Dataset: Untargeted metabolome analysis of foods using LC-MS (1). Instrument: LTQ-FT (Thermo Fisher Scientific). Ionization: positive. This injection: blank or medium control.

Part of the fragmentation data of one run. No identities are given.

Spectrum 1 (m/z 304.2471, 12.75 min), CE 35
LARGE, > 20 % at m/z 287.018, 263.934, 262.871, 286.215, 258.941.
SMALL, ≤ 20 % at m/z 280.945, 282.096, 292.718, 164.889, 111.036, 247.972, 198.950, 225.007, 276.867, 270.312.

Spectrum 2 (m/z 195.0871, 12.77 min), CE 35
LARGE, > 20 % at m/z 137.994.
SMALL, ≤ 20 % at m/z 133.044, 151.107, 176.999.

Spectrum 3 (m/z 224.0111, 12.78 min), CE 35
LARGE, > 20 % at m/z 182.962, 207.087.
SMALL, ≤ 20 % at m/z 208.149, 205.954.

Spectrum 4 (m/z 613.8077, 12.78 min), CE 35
LARGE, > 20 % at m/z 569.974, 239.888, 435.825, 595.293, 608.145, 216.197.
SMALL, ≤ 20 % at m/z 567.109, 281.216, 266.971.

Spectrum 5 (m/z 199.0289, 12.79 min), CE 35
LARGE, > 20 % at m/z 158.028, 181.076, 190.066, 82.951, 162.986, 111.024.
SMALL, ≤ 20 % at m/z 156.192, 94.946, 82.049, 114.036, 116.106, 108.916, 154.940, 153.130, 68.888.

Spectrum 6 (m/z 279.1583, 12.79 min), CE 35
LARGE, > 20 % at m/z 204.805, 237.978, 149.044.
SMALL, ≤ 20 % at m/z 260.926, 222.927, 178.842, 235.159.

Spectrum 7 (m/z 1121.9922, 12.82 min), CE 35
LARGE, > 20 % at m/z 990.091, 890.034, 878.083, 991.200.
SMALL, ≤ 20 % at m/z 778.148, 878.917, 789.956, 778.853, 969.911, 954.391, 554.602, 666.940, 658.140.

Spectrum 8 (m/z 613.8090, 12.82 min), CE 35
LARGE, > 20 % at m/z 573.029, 606.888, 323.837, 428.289, 570.578.
SMALL, ≤ 20 % at m/z 503.691, 379.366, 355.083, 582.773, 558.719.

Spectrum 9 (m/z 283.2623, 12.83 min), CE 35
LARGE, > 20 % at m/z 265.113, 247.168, 240.991.
SMALL, ≤ 20 % at m/z 149.021, 213.063, 135.125, 95.001, 242.099, 185.144, 177.108, 248.026, 223.072, 96.930, 121.103, 110.916, 272.712, 89.021.

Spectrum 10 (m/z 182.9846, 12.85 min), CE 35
LARGE, > 20 % at m/z 141.916.

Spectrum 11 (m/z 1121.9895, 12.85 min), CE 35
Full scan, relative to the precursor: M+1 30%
LARGE, > 20 % at m/z 989.963, 890.005, 1121.988, 879.067.
SMALL, ≤ 20 % at m/z 877.978, 778.161, 991.156, 554.250, 790.249, 970.304, 971.232.

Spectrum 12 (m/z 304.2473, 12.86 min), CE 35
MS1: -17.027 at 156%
LARGE, > 20 % at m/z 286.799.
SMALL, ≤ 20 % at m/z 217.041, 263.815, 258.830, 285.768.

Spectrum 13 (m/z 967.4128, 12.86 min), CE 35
LARGE, > 20 % at m/z 912.535.

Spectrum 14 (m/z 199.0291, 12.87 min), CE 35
LARGE, > 20 % at m/z 157.925, 181.125.
SMALL, ≤ 20 % at m/z 97.032, 106.936, 121.099, 125.095, 180.062, 171.178, 94.875, 163.044, 68.993, 71.038, 80.951, 139.108, 137.159, 141.024, 143.157, 81.974.

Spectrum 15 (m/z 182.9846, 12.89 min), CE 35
LARGE, > 20 % at m/z 141.918.

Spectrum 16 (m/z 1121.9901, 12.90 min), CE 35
LARGE, > 20 % at m/z 990.028, 890.200, 991.050, 877.942.
SMALL, ≤ 20 % at m/z 891.036, 766.164, 778.318, 866.583, 1080.401, 1091.931, 790.187, 403.314, 678.062, 453.881, 899.273.

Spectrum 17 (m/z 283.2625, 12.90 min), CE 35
LARGE, > 20 % at m/z 265.235, 247.113.
SMALL, ≤ 20 % at m/z 149.049, 135.063, 97.004, 267.041, 226.970, 213.111, 191.033, 181.076, 139.137, 222.958, 163.211.

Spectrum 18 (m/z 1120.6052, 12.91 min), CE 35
LARGE, > 20 % at m/z 666.432, 890.101, 878.109, 377.924, 989.863, 654.323, 778.207.
SMALL, ≤ 20 % at m/z 790.195, 562.509.

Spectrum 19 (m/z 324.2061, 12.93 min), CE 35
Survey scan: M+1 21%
LARGE, > 20 % at m/z 268.122.

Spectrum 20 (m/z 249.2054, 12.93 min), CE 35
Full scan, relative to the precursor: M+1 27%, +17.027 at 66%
LARGE, > 20 % at m/z 172.982.
SMALL, ≤ 20 % at m/z 231.034, 175.085, 116.837, 203.111.

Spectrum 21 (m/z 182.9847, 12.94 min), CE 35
LARGE, > 20 % at m/z 141.882.

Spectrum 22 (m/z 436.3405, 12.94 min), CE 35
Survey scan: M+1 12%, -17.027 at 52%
LARGE, > 20 % at m/z 391.107, 390.437.
SMALL, ≤ 20 % at m/z 415.796, 418.088.

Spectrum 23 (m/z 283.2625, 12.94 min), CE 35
LARGE, > 20 % at m/z 265.213, 247.292.
SMALL, ≤ 20 % at m/z 135.049, 241.143, 241.813, 213.207, 136.928, 227.104, 149.061, 95.108, 112.995, 257.035, 168.987, 237.207.

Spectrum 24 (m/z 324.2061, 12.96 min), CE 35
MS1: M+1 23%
LARGE, > 20 % at m/z 268.158.

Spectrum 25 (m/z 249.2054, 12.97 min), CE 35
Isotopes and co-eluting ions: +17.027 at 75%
LARGE, > 20 % at m/z 172.967, 114.877.
SMALL, ≤ 20 % at m/z 231.066, 116.915, 176.150, 161.150.

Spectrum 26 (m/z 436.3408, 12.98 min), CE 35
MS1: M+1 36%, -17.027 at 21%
LARGE, > 20 % at m/z 391.037.
SMALL, ≤ 20 % at m/z 391.725.

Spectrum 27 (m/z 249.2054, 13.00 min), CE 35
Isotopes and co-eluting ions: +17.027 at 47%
LARGE, > 20 % at m/z 172.983, 114.916.
SMALL, ≤ 20 % at m/z 230.893, 116.989, 174.987, 193.074.

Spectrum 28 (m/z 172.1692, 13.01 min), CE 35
LARGE, > 20 % at m/z 130.792.
SMALL, ≤ 20 % at m/z 154.072, 160.791, 154.934, 148.661.

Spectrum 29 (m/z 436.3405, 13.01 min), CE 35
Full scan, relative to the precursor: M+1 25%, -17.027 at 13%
LARGE, > 20 % at m/z 390.959.
SMALL, ≤ 20 % at m/z 427.391, 149.092.

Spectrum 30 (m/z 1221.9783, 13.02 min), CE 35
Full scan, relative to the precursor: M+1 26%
LARGE, > 20 % at m/z 1090.090, 990.135, 1090.937.
SMALL, ≤ 20 % at m/z 978.076, 878.062, 766.056, 890.013, 767.004, 991.180, 866.040, 870.314, 778.161.

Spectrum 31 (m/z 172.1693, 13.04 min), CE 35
LARGE, > 20 % at m/z 130.883, 154.037.
SMALL, ≤ 20 % at m/z 126.026.

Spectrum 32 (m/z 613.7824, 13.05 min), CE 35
LARGE, > 20 % at m/z 595.923, 358.124, 223.000.

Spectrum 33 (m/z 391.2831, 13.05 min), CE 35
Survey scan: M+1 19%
LARGE, > 20 % at m/z 149.021, 280.169, 279.082, 150.038, 166.869.
SMALL, ≤ 20 % at m/z 167.910, 260.924, 243.108, 261.724, 376.996, 351.005, 346.097.

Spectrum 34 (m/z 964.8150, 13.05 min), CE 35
LARGE, > 20 % at m/z 946.350, 900.703, 726.435, 917.695, 853.312, 346.698, 890.634.
SMALL, ≤ 20 % at m/z 880.710.

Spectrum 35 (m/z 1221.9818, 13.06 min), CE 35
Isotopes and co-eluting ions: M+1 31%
LARGE, > 20 % at m/z 1090.051, 990.024, 1090.899, 978.216, 890.122.
SMALL, ≤ 20 % at m/z 879.209, 778.191, 978.954, 1070.087, 866.278, 443.130, 858.106, 987.134, 934.810, 991.298, 878.203, 746.255, 966.528.

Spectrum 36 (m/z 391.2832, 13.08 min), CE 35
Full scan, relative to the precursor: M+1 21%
LARGE, > 20 % at m/z 148.959, 279.942, 278.828, 261.729, 166.949.
SMALL, ≤ 20 % at m/z 167.933, 149.990, 351.084, 373.843, 375.111, 269.324, 311.212.

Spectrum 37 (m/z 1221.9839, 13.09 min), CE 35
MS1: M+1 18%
LARGE, > 20 % at m/z 1090.023, 990.093, 877.981, 890.061.
SMALL, ≤ 20 % at m/z 978.052, 778.137, 1091.069, 734.135, 991.183, 1070.194, 878.886, 766.192, 866.203, 970.163, 979.113.

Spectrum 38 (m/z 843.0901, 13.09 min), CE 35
LARGE, > 20 % at m/z 667.452, 751.240, 824.636.
SMALL, ≤ 20 % at m/z 254.459.

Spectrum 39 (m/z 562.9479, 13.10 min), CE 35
LARGE, > 20 % at m/z 548.078, 551.228, 545.038, 520.864.

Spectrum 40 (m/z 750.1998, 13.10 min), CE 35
LARGE, > 20 % at m/z 675.821, 720.359, 709.500, 714.630.
SMALL, ≤ 20 % at m/z 686.023.

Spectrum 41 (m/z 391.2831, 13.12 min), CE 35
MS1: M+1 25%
LARGE, > 20 % at m/z 148.828, 279.993, 279.048, 150.041, 166.953, 167.879, 261.712, 374.041, 351.086.
SMALL, ≤ 20 % at m/z 347.363, 328.088, 259.305.

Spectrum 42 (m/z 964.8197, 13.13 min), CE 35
LARGE, > 20 % at m/z 942.905, 961.011.
SMALL, ≤ 20 % at m/z 462.415, 398.268.

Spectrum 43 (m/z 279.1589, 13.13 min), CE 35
LARGE, > 20 % at m/z 204.800.
SMALL, ≤ 20 % at m/z 149.054, 166.967, 260.869.

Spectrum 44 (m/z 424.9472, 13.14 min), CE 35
LARGE, > 20 % at m/z 368.245, 409.209, 381.846, 225.233, 410.112, 406.748, 400.149, 312.018.
SMALL, ≤ 20 % at m/z 136.008, 396.942, 384.018, 162.882, 278.124.

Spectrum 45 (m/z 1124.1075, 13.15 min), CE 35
LARGE, > 20 % at m/z 992.215.

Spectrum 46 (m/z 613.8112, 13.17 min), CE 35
LARGE, > 20 % at m/z 605.845, 567.964, 423.463, 381.049, 357.188, 611.823.

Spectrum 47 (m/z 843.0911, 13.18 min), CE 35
LARGE, > 20 % at m/z 696.918, 825.935.

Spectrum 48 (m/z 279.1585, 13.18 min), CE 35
LARGE, > 20 % at m/z 148.949, 261.257, 166.821.
SMALL, ≤ 20 % at m/z 232.940, 122.936, 141.142, 215.223, 165.105, 112.944, 222.094.

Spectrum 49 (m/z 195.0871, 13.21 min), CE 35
LARGE, > 20 % at m/z 138.060.
SMALL, ≤ 20 % at m/z 177.035.

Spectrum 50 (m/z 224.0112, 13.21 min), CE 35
LARGE, > 20 % at m/z 182.940, 207.055.
SMALL, ≤ 20 % at m/z 201.084, 194.909.

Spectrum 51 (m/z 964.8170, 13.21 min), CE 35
LARGE, > 20 % at m/z 955.863.

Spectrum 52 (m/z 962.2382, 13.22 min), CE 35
LARGE, > 20 % at m/z 926.593, 953.810.
SMALL, ≤ 20 % at m/z 875.537.

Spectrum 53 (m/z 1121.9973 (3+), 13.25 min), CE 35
LARGE, > 20 % at m/z 1967.489, 1939.428, 990.069, 1999.624, 1920.458, 1925.416, 1963.131, 890.042, 1975.958.
SMALL, ≤ 20 % at m/z 878.075, 1952.793, 1962.525, 991.128, 778.031, 1873.163, 1855.277, 891.160, 1977.626.

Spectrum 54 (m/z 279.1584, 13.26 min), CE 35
LARGE, > 20 % at m/z 204.791, 166.993, 148.954.
SMALL, ≤ 20 % at m/z 204.179, 261.102.

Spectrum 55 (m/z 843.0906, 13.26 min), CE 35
LARGE, > 20 % at m/z 834.161, 829.354, 295.992, 811.713, 833.559, 826.619, 825.076.
SMALL, ≤ 20 % at m/z 774.255.

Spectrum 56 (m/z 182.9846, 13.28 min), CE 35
LARGE, > 20 % at m/z 141.845.

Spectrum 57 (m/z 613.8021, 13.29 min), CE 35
LARGE, > 20 % at m/z 365.505, 356.301.

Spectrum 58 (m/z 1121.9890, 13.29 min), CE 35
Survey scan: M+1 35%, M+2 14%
LARGE, > 20 % at m/z 990.202, 890.132, 879.058.
SMALL, ≤ 20 % at m/z 991.097, 878.033, 847.482, 778.189, 653.885, 678.107, 790.079, 547.186, 766.056, 665.935.

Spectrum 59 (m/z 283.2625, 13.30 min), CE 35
LARGE, > 20 % at m/z 265.262, 247.202.
SMALL, ≤ 20 % at m/z 241.248, 241.991, 134.986, 151.087, 163.214, 97.022, 95.060, 149.070, 165.186, 181.163.

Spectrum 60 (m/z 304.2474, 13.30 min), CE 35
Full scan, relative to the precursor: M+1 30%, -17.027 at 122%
LARGE, > 20 % at m/z 286.858, 262.849, 258.928, 263.930, 286.161.
SMALL, ≤ 20 % at m/z 280.718, 302.041, 257.914, 218.944, 300.230, 230.823, 183.026.

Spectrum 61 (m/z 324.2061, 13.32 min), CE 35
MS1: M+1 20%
LARGE, > 20 % at m/z 268.164.

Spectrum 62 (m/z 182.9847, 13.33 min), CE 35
LARGE, > 20 % at m/z 141.828.

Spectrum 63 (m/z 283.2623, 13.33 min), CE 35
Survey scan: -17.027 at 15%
LARGE, > 20 % at m/z 265.230, 247.193, 242.044.
SMALL, ≤ 20 % at m/z 177.137, 213.053, 135.086, 165.131, 255.030, 149.003, 124.956, 191.159, 266.195, 108.959, 269.037, 197.224, 262.950, 215.049, 163.021.

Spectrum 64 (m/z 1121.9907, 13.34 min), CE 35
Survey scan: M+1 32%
LARGE, > 20 % at m/z 990.173, 890.312, 879.088, 991.152.
SMALL, ≤ 20 % at m/z 779.161, 655.461, 971.375, 658.228, 877.843, 646.197, 671.627.

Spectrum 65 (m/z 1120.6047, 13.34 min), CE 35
LARGE, > 20 % at m/z 402.048, 890.329, 990.139, 878.046.

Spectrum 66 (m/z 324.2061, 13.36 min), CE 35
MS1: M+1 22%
LARGE, > 20 % at m/z 268.167.

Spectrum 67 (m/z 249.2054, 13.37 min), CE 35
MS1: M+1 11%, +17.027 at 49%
LARGE, > 20 % at m/z 172.902.
SMALL, ≤ 20 % at m/z 230.961, 175.029, 116.971, 100.971.

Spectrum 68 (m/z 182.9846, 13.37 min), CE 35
LARGE, > 20 % at m/z 141.813.

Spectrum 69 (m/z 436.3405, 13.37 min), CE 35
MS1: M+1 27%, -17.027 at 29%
LARGE, > 20 % at m/z 390.972.
SMALL, ≤ 20 % at m/z 135.042.

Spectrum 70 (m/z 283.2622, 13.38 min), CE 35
LARGE, > 20 % at m/z 265.226, 247.219.
SMALL, ≤ 20 % at m/z 225.043, 171.029, 149.195, 212.977, 185.069, 195.115, 109.016, 96.957, 150.903, 164.837, 138.820, 153.166, 169.121.

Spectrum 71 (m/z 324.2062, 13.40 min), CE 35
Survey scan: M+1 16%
LARGE, > 20 % at m/z 268.224.

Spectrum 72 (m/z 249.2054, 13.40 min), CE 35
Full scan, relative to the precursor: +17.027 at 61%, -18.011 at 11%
LARGE, > 20 % at m/z 173.053.
SMALL, ≤ 20 % at m/z 116.869, 174.915, 230.947, 192.890.

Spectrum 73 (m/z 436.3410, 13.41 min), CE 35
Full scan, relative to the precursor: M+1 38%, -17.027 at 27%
LARGE, > 20 % at m/z 391.119.
SMALL, ≤ 20 % at m/z 390.153.

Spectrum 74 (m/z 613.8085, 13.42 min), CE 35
LARGE, > 20 % at m/z 312.001, 535.399, 595.544, 610.009, 415.903, 572.559, 357.749.
SMALL, ≤ 20 % at m/z 426.024, 567.034, 558.398, 457.507, 596.646, 488.135.
